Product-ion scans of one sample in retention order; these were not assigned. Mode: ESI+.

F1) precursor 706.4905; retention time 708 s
{117.091, 5}
{155.078, 3}
{157.107, 3}
{175.134, 4}
{215.146, 3}
{233.176, 2}
{313.198, 2}
{365.136, 10}
{371.242, 3}
{380.248, 7}
{389.250, 7}
{390.253, 3}
{409.265, 7}
{409.769, 4}
{438.291, 9}
{438.790, 4}
{447.295, 7}
{448.297, 3}
{467.310, 8}
{467.813, 6}
{496.335, 6}
{505.339, 6}
{525.359, 4}
{554.375, 4}
{563.375, 6}
{621.419, 6}
{679.465, 8}
{706.487, 100}

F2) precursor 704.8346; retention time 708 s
{117.091, 59}
{157.104, 34}
{157.122, 36}
{175.134, 55}
{186.123, 43}
{273.187, 31}
{365.137, 88}
{380.249, 64}
{380.744, 30}
{389.253, 100}
{409.271, 86}
{409.777, 32}
{438.292, 97}
{438.792, 53}
{447.295, 95}
{467.309, 46}
{467.811, 75}
{496.337, 54}
{496.833, 45}
{505.334, 78}
{506.342, 32}
{525.350, 48}
{554.374, 40}
{563.380, 68}
{583.397, 37}
{621.417, 76}
{679.466, 73}
{680.473, 30}

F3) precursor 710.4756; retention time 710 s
{87.047, 4}
{117.093, 3}
{174.071, 5}
{203.091, 9}
{209.029, 3}
{232.116, 6}
{249.063, 6}
{251.063, 4}
{261.134, 4}
{307.100, 3}
{365.139, 14}
{366.144, 5}
{423.188, 3}
{447.296, 5}
{481.232, 4}
{505.335, 7}
{563.375, 6}
{597.316, 4}
{621.417, 5}
{655.361, 5}
{679.462, 6}
{706.158, 3}
{706.491, 19}
{706.823, 100}
{707.157, 55}
{707.493, 21}
{707.827, 17}
{708.154, 4}

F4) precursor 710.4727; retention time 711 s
{99.084, 4}
{175.133, 4}
{203.092, 5}
{209.034, 6}
{232.116, 4}
{249.058, 5}
{261.139, 5}
{305.090, 3}
{307.103, 4}
{365.139, 15}
{366.139, 4}
{367.143, 4}
{423.190, 5}
{481.233, 5}
{505.331, 4}
{539.274, 3}
{563.379, 5}
{597.313, 6}
{621.415, 6}
{622.426, 3}
{655.360, 3}
{656.366, 3}
{706.488, 16}
{706.822, 100}
{707.154, 70}
{707.412, 4}
{707.490, 34}
{707.824, 11}

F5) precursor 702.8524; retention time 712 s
{117.092, 54}
{157.123, 24}
{175.134, 49}
{186.124, 27}
{233.175, 28}
{313.199, 35}
{351.224, 38}
{380.249, 50}
{380.751, 34}
{389.251, 55}
{409.268, 78}
{409.772, 41}
{438.290, 89}
{438.792, 45}
{447.294, 100}
{448.297, 33}
{467.311, 60}
{467.814, 42}
{496.331, 56}
{496.834, 46}
{505.335, 66}
{525.357, 53}
{525.853, 28}
{554.378, 42}
{563.372, 42}
{583.401, 32}
{621.421, 60}
{679.467, 65}

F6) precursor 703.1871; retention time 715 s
{117.091, 76}
{157.103, 34}
{175.133, 54}
{186.123, 37}
{233.174, 31}
{313.201, 35}
{365.136, 44}
{371.240, 35}
{380.248, 62}
{389.251, 66}
{409.268, 94}
{409.770, 44}
{438.287, 100}
{438.791, 45}
{447.294, 79}
{467.311, 66}
{467.812, 43}
{468.312, 35}
{496.334, 71}
{496.833, 52}
{505.333, 77}
{525.353, 47}
{525.856, 34}
{554.373, 55}
{563.379, 52}
{621.419, 80}
{679.458, 63}
{680.465, 33}

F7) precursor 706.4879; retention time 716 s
{99.082, 3}
{117.091, 5}
{175.135, 3}
{186.125, 3}
{342.220, 2}
{365.139, 4}
{371.242, 2}
{380.246, 4}
{389.250, 6}
{409.268, 5}
{409.770, 2}
{429.278, 2}
{438.289, 6}
{438.791, 3}
{447.293, 5}
{448.298, 2}
{467.310, 7}
{467.812, 4}
{496.332, 4}
{496.834, 3}
{505.337, 4}
{525.353, 4}
{525.861, 2}
{554.373, 3}
{563.375, 4}
{621.423, 5}
{679.464, 6}
{706.488, 100}

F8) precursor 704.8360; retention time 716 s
{117.091, 82}
{157.105, 37}
{175.134, 58}
{186.123, 34}
{215.149, 34}
{351.225, 33}
{365.138, 65}
{371.238, 38}
{380.249, 77}
{389.251, 96}
{409.268, 89}
{409.770, 57}
{438.291, 85}
{438.791, 62}
{447.292, 76}
{467.313, 91}
{467.816, 53}
{496.329, 82}
{496.832, 39}
{505.333, 83}
{525.351, 56}
{525.855, 30}
{554.372, 32}
{563.377, 63}
{583.905, 30}
{621.419, 69}
{679.466, 100}
{680.473, 45}

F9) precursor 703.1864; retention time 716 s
{117.091, 57}
{157.105, 35}
{157.122, 33}
{175.134, 48}
{186.125, 44}
{233.176, 38}
{351.227, 46}
{371.242, 38}
{380.247, 83}
{389.250, 82}
{409.271, 85}
{409.772, 33}
{438.290, 74}
{439.296, 35}
{447.293, 78}
{448.303, 33}
{467.311, 100}
{467.813, 49}
{496.331, 85}
{496.837, 38}
{505.335, 74}
{525.353, 55}
{525.858, 44}
{554.377, 41}
{563.375, 73}
{621.419, 94}
{679.464, 75}
{680.471, 33}

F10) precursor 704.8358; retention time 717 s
{99.082, 34}
{117.092, 72}
{157.122, 33}
{175.134, 46}
{186.124, 38}
{233.174, 39}
{313.201, 41}
{331.209, 34}
{351.229, 31}
{365.139, 63}
{380.246, 46}
{389.250, 76}
{409.270, 90}
{409.766, 37}
{438.290, 81}
{438.792, 47}
{447.293, 100}
{467.308, 83}
{467.813, 56}
{496.332, 63}
{496.831, 31}
{505.336, 65}
{525.351, 60}
{525.857, 29}
{563.376, 71}
{621.420, 62}
{679.462, 78}
{680.461, 36}

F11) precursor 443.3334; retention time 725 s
{179.065, 7}
{287.100, 4}
{315.096, 10}
{389.172, 10}
{443.333, 100}

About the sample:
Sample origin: Homo sapiens
Acquired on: maXis
Preparation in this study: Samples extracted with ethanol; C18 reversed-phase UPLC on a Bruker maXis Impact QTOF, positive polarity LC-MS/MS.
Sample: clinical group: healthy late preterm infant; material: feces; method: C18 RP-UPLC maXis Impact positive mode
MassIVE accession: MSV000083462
